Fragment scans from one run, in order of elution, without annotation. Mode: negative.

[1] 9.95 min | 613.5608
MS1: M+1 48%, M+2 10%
BEGIN PEAKS
126.9025|3
281.2432|2
283.0935|2
283.2650|100
284.2677|18
497.9055|2
533.3542|4
534.3542|11
535.3442|2
536.3567|2
END PEAKS

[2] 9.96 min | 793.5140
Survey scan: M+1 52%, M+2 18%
BEGIN PEAKS
126.9052|100
793.5151|40
END PEAKS

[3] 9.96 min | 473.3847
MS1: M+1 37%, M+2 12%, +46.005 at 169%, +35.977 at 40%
BEGIN PEAKS
457.3554|15
473.3834|100
END PEAKS

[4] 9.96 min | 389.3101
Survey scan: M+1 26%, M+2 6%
BEGIN PEAKS
329.2867|100
330.2918|79
END PEAKS

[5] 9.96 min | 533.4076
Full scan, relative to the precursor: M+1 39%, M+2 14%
BEGIN PEAKS
126.9050|6
473.3854|100
474.3875|39
475.3898|3
END PEAKS

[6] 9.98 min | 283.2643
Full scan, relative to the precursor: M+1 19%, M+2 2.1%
BEGIN PEAKS
283.2637|100
283.4638|1
END PEAKS

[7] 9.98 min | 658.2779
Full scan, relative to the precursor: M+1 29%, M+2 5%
BEGIN PEAKS
126.9051|100
284.2615|27
468.2491|38
593.3123|19
612.3305|23
END PEAKS

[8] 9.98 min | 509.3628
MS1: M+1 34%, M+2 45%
BEGIN PEAKS
126.9056|100
363.1846|48
END PEAKS

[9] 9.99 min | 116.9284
BEGIN PEAKS
100.9256|69
116.9291|100
END PEAKS

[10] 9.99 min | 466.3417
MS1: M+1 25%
BEGIN PEAKS
389.2536|55
405.2834|29
406.2919|11
407.2648|100
408.2601|17
466.3412|49
END PEAKS

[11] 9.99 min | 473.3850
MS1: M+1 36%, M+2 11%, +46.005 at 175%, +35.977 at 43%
BEGIN PEAKS
473.3854|100
END PEAKS

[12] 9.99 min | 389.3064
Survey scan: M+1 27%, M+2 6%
BEGIN PEAKS
329.2863|100
END PEAKS

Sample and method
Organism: Asparagopsis taxiformis
Acquired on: Bruker timsTOF
Study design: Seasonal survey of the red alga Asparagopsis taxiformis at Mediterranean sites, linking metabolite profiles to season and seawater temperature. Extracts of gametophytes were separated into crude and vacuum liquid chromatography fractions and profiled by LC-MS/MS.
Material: gametophyte thalli
Extract: crude extract
Sampling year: 2022
Time: Summer
Sample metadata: site: Bat galim
Dataset: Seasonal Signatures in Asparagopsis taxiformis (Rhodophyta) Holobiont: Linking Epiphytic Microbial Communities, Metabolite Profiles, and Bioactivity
